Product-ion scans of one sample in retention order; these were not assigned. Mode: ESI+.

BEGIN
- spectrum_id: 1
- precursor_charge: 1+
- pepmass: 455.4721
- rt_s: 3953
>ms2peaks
153.151 2391
192.172 2751
201.256 2908
215.187 3215
216.181 2793
229.226 3281
230.279 4290
238.271 2583
243.278 4050
244.297 4883
245.283 2893
257.268 3582
258.233 5571
259.253 4075
271.293 4053
272.318 6880
273.275 4651
286.334 6748
287.302 5464
295.274 2367
300.346 7861
301.340 7622
313.348 2939
314.335 8608
327.371 2323
328.382 8120
329.384 9136
342.410 7178
343.411 9507
356.441 6982
357.384 10000
370.448 5493
371.428 8579
385.460 7461
413.484 2756
455.471 9297
END

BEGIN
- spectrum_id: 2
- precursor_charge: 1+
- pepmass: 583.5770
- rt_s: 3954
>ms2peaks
100.024 3597
109.100 5434
137.857 3835
149.133 5082
191.181 4312
226.883 4123
229.158 10000
261.078 4030
453.450 3661
END

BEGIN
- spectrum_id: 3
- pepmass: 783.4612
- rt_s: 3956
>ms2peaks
340.052 2971
341.043 1031
342.070 1498
389.448 4253
390.440 3640
391.462 3584
406.350 645
407.456 10000
408.452 8955
409.464 8716
599.593 479
723.560 2332
724.608 946
764.000 443
764.779 1087
765.700 3379
766.568 5630
END

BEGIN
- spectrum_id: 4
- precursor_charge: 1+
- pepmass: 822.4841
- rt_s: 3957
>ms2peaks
184.099 3657
521.588 331
639.764 414
763.666 10000
779.863 515
786.919 345
803.984 338
804.835 1289
805.852 553
END

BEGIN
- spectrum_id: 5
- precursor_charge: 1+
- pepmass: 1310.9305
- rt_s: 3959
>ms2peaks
364.343 1544
582.621 2167
700.457 2156
703.630 1361
720.536 1654
754.387 1503
755.621 2013
780.958 1572
786.874 2632
787.848 1790
805.535 2150
910.699 3133
982.051 2167
1004.041 1490
1005.216 2646
1009.259 1399
1040.825 1908
1071.230 1334
1073.883 1305
1148.884 1901
1151.964 1810
1178.221 1297
1199.731 2220
1221.535 2113
1225.823 2339
1234.497 2928
1237.391 1788
1249.319 2586
1252.215 1448
1253.747 2267
1258.167 1445
1266.139 2073
1275.074 1696
1292.332 6045
1293.432 7615
1310.911 10000
END

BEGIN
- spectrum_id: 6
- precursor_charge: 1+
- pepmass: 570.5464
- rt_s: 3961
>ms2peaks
171.065 1130
185.117 3674
248.220 1616
423.494 10000
437.512 4670
552.757 1160
553.566 2700
END

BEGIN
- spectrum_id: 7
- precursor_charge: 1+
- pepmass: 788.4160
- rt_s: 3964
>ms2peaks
91.053 557
105.049 600
109.992 547
110.989 536
143.104 606
184.073 10000
219.970 556
249.777 569
250.285 643
283.937 516
296.979 598
339.414 517
374.956 588
378.132 611
541.207 599
788.414 2578
END

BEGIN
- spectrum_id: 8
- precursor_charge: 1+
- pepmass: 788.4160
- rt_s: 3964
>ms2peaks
184.040 10000
184.951 351
392.410 723
393.367 569
449.434 414
647.785 2902
769.844 1149
770.840 963
END

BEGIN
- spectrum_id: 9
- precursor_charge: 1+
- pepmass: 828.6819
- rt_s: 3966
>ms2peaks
183.999 10000
687.827 685
811.006 338
END

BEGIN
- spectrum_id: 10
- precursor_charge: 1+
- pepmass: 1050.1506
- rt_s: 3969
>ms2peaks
524.577 4998
525.581 10000
526.584 5273
527.587 442
END

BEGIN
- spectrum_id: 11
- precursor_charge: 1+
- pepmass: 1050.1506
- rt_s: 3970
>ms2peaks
524.948 10000
525.677 8008
526.489 3069
END

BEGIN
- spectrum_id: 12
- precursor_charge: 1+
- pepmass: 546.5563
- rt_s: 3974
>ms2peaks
293.269 1112
294.277 304
321.300 1143
322.308 271
531.535 179
546.558 10000
END

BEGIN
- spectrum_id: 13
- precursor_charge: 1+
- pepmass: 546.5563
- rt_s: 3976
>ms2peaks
282.296 517
293.205 3410
294.231 9356
321.290 3649
322.302 10000
323.252 835
528.527 2202
529.498 2135
END

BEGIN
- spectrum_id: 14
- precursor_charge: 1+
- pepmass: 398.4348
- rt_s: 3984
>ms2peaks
310.357 8677
311.341 6465
328.350 6064
380.351 424
398.430 10000
END

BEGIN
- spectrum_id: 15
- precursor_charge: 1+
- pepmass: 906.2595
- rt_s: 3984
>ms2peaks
124.999 354
147.066 722
149.045 2291
184.073 10000
185.077 986
207.033 668
221.084 3860
225.043 1853
239.095 1295
266.999 811
281.051 2551
285.010 1466
299.062 1759
341.018 4429
344.976 370
355.070 4951
359.029 3296
400.985 1105
415.037 1011
429.089 1476
END

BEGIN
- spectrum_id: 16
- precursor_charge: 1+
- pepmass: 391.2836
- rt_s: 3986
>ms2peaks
71.024 1226
113.026 2798
148.952 10000
166.944 2191
261.178 1801
279.144 9346
373.406 1108
END

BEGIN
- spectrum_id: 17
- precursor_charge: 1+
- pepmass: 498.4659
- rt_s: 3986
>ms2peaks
497.548 1227
498.253 54
498.311 59
498.342 58
498.466 10000
498.546 299
END

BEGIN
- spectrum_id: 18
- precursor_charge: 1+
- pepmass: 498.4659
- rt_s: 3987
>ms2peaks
438.363 2415
479.816 3652
480.513 8845
481.506 10000
END

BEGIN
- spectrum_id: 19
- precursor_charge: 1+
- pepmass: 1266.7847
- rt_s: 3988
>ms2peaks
353.282 1427
377.190 1226
443.439 2460
523.672 1112
560.671 1852
600.986 1987
625.795 1875
628.622 3672
630.708 3221
656.774 4089
708.875 1139
741.492 1608
793.353 2082
795.594 1782
836.723 2415
850.720 1569
856.925 2259
874.652 2934
997.253 2697
1010.215 2680
1026.691 1506
1051.992 2388
1053.705 2247
1109.244 1606
1136.367 1605
1164.243 1402
1178.034 2545
1179.124 1862
1193.900 2287
1205.438 2200
1208.729 4796
1211.043 4141
1225.541 3793
1248.312 9368
1249.289 10000
1252.340 1177
END

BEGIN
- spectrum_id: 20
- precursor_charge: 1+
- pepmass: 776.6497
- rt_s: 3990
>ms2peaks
184.004 10000
184.974 409
392.319 470
591.725 527
635.831 403
758.838 931
END

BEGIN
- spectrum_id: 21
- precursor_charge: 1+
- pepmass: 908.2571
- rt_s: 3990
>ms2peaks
147.066 1572
149.045 6050
184.073 6802
185.076 1167
207.033 1667
221.084 8848
222.084 1558
223.081 1992
225.043 4106
226.043 1382
239.095 2803
266.999 1545
281.051 5322
282.051 2026
283.048 1829
285.009 2771
287.006 1005
299.062 3687
300.061 1135
301.058 1129
341.017 9106
342.018 3782
343.016 4553
355.070 10000
356.070 4395
357.067 5698
359.029 6294
360.029 2871
361.026 2732
400.986 1592
402.983 1028
415.037 1732
417.035 1361
429.088 2452
430.086 1384
431.088 1815
END

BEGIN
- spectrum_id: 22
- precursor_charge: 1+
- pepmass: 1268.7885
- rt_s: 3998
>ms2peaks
604.570 3839
609.852 2145
628.651 1731
660.870 2323
661.658 2761
787.949 4435
825.466 2956
828.779 2233
831.385 4382
861.548 3318
870.755 2876
880.118 1766
884.217 2093
928.796 3002
930.884 4064
967.234 5357
971.833 4554
979.119 2125
998.096 2507
1003.629 2517
1009.962 2975
1011.001 2751
1025.288 2163
1028.960 2312
1046.302 1873
1054.142 3989
1134.181 3953
1139.013 2273
1149.316 1733
1184.086 4015
1195.851 3460
1209.528 2081
1222.423 1904
1232.502 3111
1250.229 4783
1251.229 10000
END

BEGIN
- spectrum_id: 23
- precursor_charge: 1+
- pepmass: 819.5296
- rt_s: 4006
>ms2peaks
124.999 331
184.073 10000
185.077 2406
186.078 648
322.014 350
END

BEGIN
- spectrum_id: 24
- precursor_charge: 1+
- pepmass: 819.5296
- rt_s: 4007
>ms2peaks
183.964 2988
184.915 629
322.031 1595
445.513 5068
463.524 10000
634.658 446
678.736 582
760.722 629
800.908 671
801.931 1771
802.597 1674
END

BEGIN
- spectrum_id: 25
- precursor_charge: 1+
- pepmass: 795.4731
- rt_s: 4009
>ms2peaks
183.997 1208
340.050 1233
403.439 3870
421.451 10000
654.637 676
735.649 4500
736.703 2595
737.625 485
738.668 546
739.679 703
751.673 348
776.840 731
777.787 2944
778.629 1932
END

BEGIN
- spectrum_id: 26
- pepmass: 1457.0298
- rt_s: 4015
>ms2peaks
324.166 1572
577.723 2457
602.668 1699
604.562 4866
677.961 2456
816.208 2490
845.894 1755
846.822 1475
850.786 2954
852.603 2620
853.577 4348
854.753 1995
862.480 2008
875.784 1561
877.626 1512
878.913 1897
880.936 5635
881.747 4385
1020.957 1354
1025.371 2306
1078.812 2106
1082.894 1725
1121.871 2786
1157.103 1350
1254.115 1892
1324.046 1858
1326.941 2031
1358.423 1619
1367.959 1339
1383.374 2537
1396.560 2023
1424.062 1849
1426.877 1525
1438.448 4458
1439.401 3447
1457.013 10000
END

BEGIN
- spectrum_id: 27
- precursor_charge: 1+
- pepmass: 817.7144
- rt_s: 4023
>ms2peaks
184.013 10000
184.997 626
671.763 318
676.882 343
693.812 410
757.844 660
799.921 1804
END

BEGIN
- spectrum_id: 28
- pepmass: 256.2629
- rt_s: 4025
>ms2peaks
60.029 419
98.094 363
99.021 440
102.032 831
116.061 621
121.062 390
124.005 507
129.976 399
137.077 459
138.044 506
143.992 848
149.126 432
156.058 497
164.158 432
166.121 439
172.191 315
180.041 1272
184.080 350
185.074 748
196.162 1240
197.130 1347
198.154 350
199.036 687
201.168 737
210.196 1971
211.199 569
214.176 2190
214.988 512
221.233 1133
238.117 10000
239.225 7922
240.180 958
END

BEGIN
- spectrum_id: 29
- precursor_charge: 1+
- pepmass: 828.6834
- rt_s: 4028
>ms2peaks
183.989 10000
687.739 369
768.686 569
810.854 742
811.753 305
END

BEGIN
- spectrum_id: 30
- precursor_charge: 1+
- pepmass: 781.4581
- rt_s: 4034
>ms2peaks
340.182 407
389.418 1653
392.367 361
407.466 2964
656.759 2988
657.842 1036
669.567 884
721.627 1716
722.601 1382
723.658 421
725.686 10000
737.765 734
738.742 557
746.706 1366
763.004 503
763.813 1766
764.670 1451
END

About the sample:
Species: Homo sapiens
Acquired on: LTQ Orbitrap Velos
Study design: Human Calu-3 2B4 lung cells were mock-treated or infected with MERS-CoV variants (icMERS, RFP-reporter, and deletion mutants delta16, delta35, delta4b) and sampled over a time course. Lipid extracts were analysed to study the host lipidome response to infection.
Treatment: MERS-CoV expressing RFP infection
Material: Calu-3 2B4 cells
Time: 18 hours
Method: lipidomics, positive mode
Dataset: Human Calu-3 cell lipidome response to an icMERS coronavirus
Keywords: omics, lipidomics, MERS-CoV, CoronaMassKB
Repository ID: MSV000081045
